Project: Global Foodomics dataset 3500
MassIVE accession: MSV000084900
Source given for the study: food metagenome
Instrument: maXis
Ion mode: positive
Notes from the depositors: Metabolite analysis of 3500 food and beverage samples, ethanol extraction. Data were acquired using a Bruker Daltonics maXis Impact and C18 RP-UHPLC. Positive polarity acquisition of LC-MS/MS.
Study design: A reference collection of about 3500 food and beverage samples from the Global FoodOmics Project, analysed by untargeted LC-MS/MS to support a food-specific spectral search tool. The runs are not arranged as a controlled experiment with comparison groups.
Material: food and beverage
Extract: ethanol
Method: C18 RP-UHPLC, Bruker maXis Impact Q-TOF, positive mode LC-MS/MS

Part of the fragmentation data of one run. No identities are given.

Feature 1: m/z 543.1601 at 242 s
146.0604 : 10000
147.0624 : 1349
162.0563 : 1183
174.0546 : 3323
175.0592 : 541
177.0557 : 450
192.0643 : 1938
208.0618 : 544

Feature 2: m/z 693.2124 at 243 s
146.0601 : 10000
147.0632 : 1658
174.0547 : 9189
175.0568 : 1428
178.0503 : 1636
192.0656 : 8965
300.0862 : 1113
318.0975 : 2290
319.0986 : 928
336.1089 : 1647

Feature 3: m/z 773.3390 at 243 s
147.0436 : 10000
148.0468 : 928
177.0555 : 3301
204.1030 : 2830
274.1936 : 2058
292.2015 : 2625
438.2368 : 2571
627.3077 : 866
630.2993 : 2240
773.3407 : 4194

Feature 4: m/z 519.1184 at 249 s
146.0586 : 1324
147.0454 : 3940
204.1049 : 4753
271.0584 : 10000
272.0621 : 2112
275.1776 : 3379
276.1721 : 966
371.2467 : 921
421.2187 : 1203
517.2806 : 2432

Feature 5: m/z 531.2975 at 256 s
147.0437 : 6597
204.1004 : 4604
205.1071 : 979
207.0643 : 684
275.1755 : 3350
276.1780 : 684
385.2590 : 1913
386.2578 : 765
421.2180 : 1464
531.2963 : 10000

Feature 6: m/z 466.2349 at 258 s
147.0438 : 4348
162.0569 : 1006
174.1628 : 1236
204.1018 : 2725
205.1028 : 692
320.1959 : 3748
321.1994 : 781
448.1665 : 839
463.1834 : 10000
464.1863 : 4939

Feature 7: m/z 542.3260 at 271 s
127.0331 : 3125
174.0570 : 548
177.0563 : 1121
185.0977 : 10000
186.1050 : 3970
271.0603 : 715
421.2497 : 864
498.3376 : 7739
499.3364 : 1869
500.3419 : 1321

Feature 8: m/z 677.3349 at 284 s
497.2731 : 4753
498.2753 : 1261
499.2798 : 207
513.2368 : 239
515.2836 : 5054
516.2881 : 1622
517.2910 : 292
531.2475 : 204
675.2748 : 274
677.3349 : 10000

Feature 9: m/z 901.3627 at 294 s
162.0549 : 131
177.0537 : 214
192.0662 : 78
207.0635 : 112
468.1724 : 82
898.3506 : 145
898.8533 : 175
899.3455 : 250
899.8531 : 85
901.3650 : 10000

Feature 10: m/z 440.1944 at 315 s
117.0327 : 1249
145.0286 : 5215
146.0321 : 722
149.0587 : 1082
177.0544 : 10000
178.0577 : 1300
308.0698 : 1948
325.1049 : 516
351.0872 : 1576
422.1615 : 706

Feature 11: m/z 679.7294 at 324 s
349.2001 : 632
351.2142 : 1270
353.2297 : 10000
354.2327 : 1415
387.2052 : 1339

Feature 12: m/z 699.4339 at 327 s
353.2317 : 897
367.2026 : 1306
369.1957 : 2607
370.2008 : 614
387.2054 : 10000
388.2075 : 1854
699.4321 : 1514

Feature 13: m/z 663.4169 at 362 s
335.2193 : 889
351.1849 : 10000
352.1887 : 1825
353.1935 : 492
369.1938 : 3052
370.1972 : 784
622.0291 : 2927
663.4172 : 488

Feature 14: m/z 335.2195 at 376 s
241.0534 : 511
335.2191 : 10000

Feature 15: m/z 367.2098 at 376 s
211.0958 : 3420
367.2091 : 10000

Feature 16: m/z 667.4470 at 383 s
337.2352 : 611
351.2147 : 1689
353.2003 : 7749
354.2030 : 1483
371.2101 : 10000
372.2131 : 2188
622.0288 : 672
667.4457 : 2208

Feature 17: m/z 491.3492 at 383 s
109.1008 : 959
259.0854 : 1510
261.2192 : 818
277.0951 : 831
279.2321 : 1705
334.2308 : 1024
353.1982 : 7837
354.2021 : 1915
371.2101 : 10000
372.2143 : 2115

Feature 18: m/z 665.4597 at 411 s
335.2210 : 881
336.2274 : 179
353.2322 : 1445
540.0023 : 135
622.0282 : 3184
623.0298 : 446
647.4548 : 158
663.4391 : 280
665.4590 : 10000

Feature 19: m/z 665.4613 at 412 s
335.2183 : 626
351.2148 : 202
353.2307 : 1047
354.2291 : 178
540.0061 : 208
622.0305 : 2974
623.0308 : 435
663.4404 : 149
665.4610 : 10000

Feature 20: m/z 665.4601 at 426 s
195.0988 : 468
335.2190 : 2389
336.2232 : 528
353.2295 : 10000
354.2337 : 1971
622.0264 : 1334
665.4594 : 5527

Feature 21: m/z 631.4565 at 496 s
335.2197 : 2803
336.2229 : 1047
613.4464 : 5122
614.4495 : 1576
631.4548 : 10000

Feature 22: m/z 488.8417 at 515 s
119.0477 : 754
147.0437 : 10000
148.0477 : 844
204.1032 : 1708
205.1062 : 509
275.1754 : 3552
276.1783 : 709

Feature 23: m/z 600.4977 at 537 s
600.4970 : 10000

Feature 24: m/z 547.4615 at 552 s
494.0113 : 764
545.4379 : 540
547.4631 : 10000

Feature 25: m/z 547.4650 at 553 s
545.4511 : 471
547.4623 : 10000

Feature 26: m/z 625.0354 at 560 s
477.9884 : 400
540.0059 : 1033
622.0291 : 10000
623.0315 : 1791

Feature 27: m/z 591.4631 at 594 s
235.1316 : 501
279.2240 : 501
335.2177 : 2167
336.2174 : 397
591.4578 : 10000

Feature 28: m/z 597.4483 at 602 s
317.2113 : 1433
558.0187 : 649
597.4488 : 10000

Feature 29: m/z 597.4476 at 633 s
177.0525 : 194
195.0652 : 93
278.2201 : 112
317.2086 : 1160
318.2128 : 302
319.2173 : 72
321.2357 : 92
383.3731 : 101
558.0119 : 122
597.4485 : 10000

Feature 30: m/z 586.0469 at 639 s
393.9726 : 1191
413.9764 : 635
433.9805 : 414
455.9825 : 432
475.9975 : 1007
558.0162 : 10000
559.0136 : 1227
582.4868 : 428
583.4896 : 653
586.0494 : 3103

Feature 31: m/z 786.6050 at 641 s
184.0737 : 10000
185.0763 : 713
786.6006 : 1068

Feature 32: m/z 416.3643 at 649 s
150.0674 : 2200
151.0746 : 10000
152.0805 : 1276
177.0924 : 427
191.1059 : 1823
416.3658 : 3064

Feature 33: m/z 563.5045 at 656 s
252.2679 : 1246
264.2693 : 10000
265.2719 : 1849
282.2777 : 2382
310.3038 : 468

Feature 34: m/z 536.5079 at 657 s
133.1020 : 436
203.0526 : 591
245.2223 : 486
250.2523 : 597
262.2532 : 10000
263.2561 : 2144
280.2619 : 1702
281.2650 : 569
282.2789 : 752

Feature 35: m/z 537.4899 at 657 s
133.0989 : 570
135.1155 : 594
161.1362 : 547
245.2240 : 549
250.2534 : 852
262.2519 : 10000
263.2558 : 1592
280.2629 : 1960
282.2769 : 897
537.4846 : 1014

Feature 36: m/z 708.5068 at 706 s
495.2671 : 6309
496.2680 : 1951
551.3307 : 7856
552.3295 : 3567
607.3895 : 10000
608.3961 : 3616
609.4031 : 840
663.4538 : 9556
664.4567 : 4583
665.4625 : 1005

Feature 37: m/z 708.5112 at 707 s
439.2008 : 1356
495.2673 : 6631
496.2698 : 2196
551.3280 : 8081
552.3312 : 3794
607.3922 : 9824
608.3943 : 5508
663.4545 : 10000
664.4585 : 3606
665.4645 : 1103

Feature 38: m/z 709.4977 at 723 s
90.9759 : 533
641.5105 : 10000
642.5129 : 4370
643.5121 : 1128

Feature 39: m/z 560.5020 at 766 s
542.4955 : 1360
543.4961 : 620
560.5026 : 10000

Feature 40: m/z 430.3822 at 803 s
164.0830 : 3901
165.0905 : 10000
166.0953 : 638
205.1255 : 674
430.3813 : 3306
